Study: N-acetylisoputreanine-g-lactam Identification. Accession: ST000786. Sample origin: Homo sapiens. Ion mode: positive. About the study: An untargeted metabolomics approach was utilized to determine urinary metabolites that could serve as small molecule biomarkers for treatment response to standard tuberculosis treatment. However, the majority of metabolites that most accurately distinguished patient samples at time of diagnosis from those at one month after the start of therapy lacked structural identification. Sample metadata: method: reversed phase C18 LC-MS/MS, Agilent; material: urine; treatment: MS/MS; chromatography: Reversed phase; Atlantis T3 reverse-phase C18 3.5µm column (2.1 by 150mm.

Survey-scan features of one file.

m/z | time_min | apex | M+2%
99.091 | 9.15 | 1.8e3 | -
189.055 | 9.16 | 1.5e3 | -
73.066 | 9.16 | 1.4e3 | -
98.062 | 9.17 | 2.1e3 | -
181.069 | 9.17 | 1.4e3 | -
159.070 | 9.18 | 2.0e3 | -
163.045 | 9.20 | 2.8e3 | -
145.046 | 9.20 | 2.8e3 | -
117.067 | 9.20 | 2.7e3 | -
110.031 | 9.22 | 1.9e3 | -
168.070 | 9.22 | 1.4e3 | -
146.979 | 9.22 | 1.4e3 | -
139.051 | 9.23 | 1.8e3 | -
189.052 | 9.24 | 1.8e3 | -
129.100 | 9.24 | 1.5e3 | -
153.070 | 9.26 | 1.5e3 | -
127.044 | 9.27 | 3.0e3 | -
146.081 | 9.27 | 2.0e3 | -
117.070 | 9.28 | 2.2e3 | -
166.058 | 9.28 | 1.4e3 | -
111.056 | 9.29 | 1.5e3 | -
97.046 | 9.29 | 1.3e3 | -
212.971 | 9.31 | 1.3e3 | -
84.039 | 9.31 | 1.3e3 | -
144.100 | 9.33 | 2.6e3 | -
158.976 | 9.33 | 1.4e3 | -
207.114 | 9.34 | 1.5e3 | -
130.090 | 9.36 | 2.2e3 | -
159.068 | 9.36 | 2.1e3 | -
138.061 | 9.36 | 1.6e3 | -
129.102 | 9.37 | 1.7e3 | -
133.100 | 9.38 | 1.4e3 | -
107.025 | 9.39 | 2.3e3 | -
97.039 | 9.41 | 1.5e3 | -
102.102 | 9.42 | 2.3e3 | -
212.967 | 9.42 | 1.4e3 | -
153.072 | 9.44 | 1.7e3 | -
123.062 | 9.45 | 2.6e3 | -
183.090 | 9.45 | 1.4e3 | -
123.067 | 9.46 | 1.7e3 | -
133.105 | 9.46 | 1.3e3 | -
145.048 | 9.47 | 2.3e3 | -
113.062 | 9.47 | 1.6e3 | -
138.062 | 9.47 | 1.5e3 | -
102.107 | 9.48 | 2.6e3 | -
146.084 | 9.48 | 2.0e3 | -
99.087 | 9.49 | 1.6e3 | -
131.072 | 9.49 | 1.6e3 | -
159.070 | 9.51 | 2.1e3 | -
107.027 | 9.52 | 1.7e3 | -
158.974 | 9.52 | 1.5e3 | -
146.978 | 9.52 | 1.3e3 | -
189.050 | 9.54 | 1.8e3 | -
96.046 | 9.54 | 1.3e3 | -
207.114 | 9.55 | 1.4e3 | -
105.037 | 9.56 | 1.6e3 | -
61.168 | 9.57 | 2.8e3 | -
98.987 | 9.57 | 1.6e3 | -
154.061 | 9.57 | 1.4e3 | -
110.057 | 9.59 | 1.6e3 | -
127.043 | 9.60 | 2.9e3 | -
117.959 | 9.60 | 2.8e3 | -
136.056 | 9.62 | 2.8e3 | -
123.064 | 9.63 | 2.2e3 | -
113.060 | 9.63 | 1.7e3 | -
189.053 | 9.63 | 1.5e3 | -
159.068 | 9.64 | 2.2e3 | -
101.202 | 9.64 | 1.4e3 | -
89.063 | 9.65 | 1.5e3 | -
100.297 | 9.67 | 2.2e3 | -
183.148 | 9.67 | 1.8e3 | -
160.097 | 9.67 | 1.3e3 | -
105.042 | 9.68 | 1.7e3 | -
107.023 | 9.69 | 1.6e3 | -
207.112 | 9.69 | 1.4e3 | -
163.047 | 9.70 | 1.8e3 | -
100.323 | 9.70 | 1.8e3 | -
201.162 | 9.72 | 2.1e3 | -
144.100 | 9.73 | 2.1e3 | -
130.088 | 9.74 | 2.4e3 | -
163.043 | 9.74 | 2.3e3 | -
212.970 | 9.75 | 1.5e3 | -
139.051 | 9.76 | 1.9e3 | -
158.977 | 9.76 | 1.7e3 | -
181.072 | 9.78 | 1.6e3 | -
168.068 | 9.79 | 1.4e3 | -
146.083 | 9.80 | 1.6e3 | -
153.072 | 9.80 | 1.5e3 | -
105.038 | 9.81 | 2.1e3 | -
152.097 | 9.81 | 1.5e3 | -
145.053 | 9.83 | 2.9e3 | -
158.975 | 9.83 | 1.6e3 | -
102.055 | 9.85 | 2.4e3 | -
183.089 | 9.85 | 1.3e3 | -
129.059 | 9.86 | 2.7e3 | -
201.163 | 9.86 | 1.8e3 | -
61.230 | 9.87 | 1.4e3 | -
101.061 | 9.88 | 2.8e3 | -
146.080 | 9.88 | 1.7e3 | -
183.146 | 9.88 | 1.6e3 | -
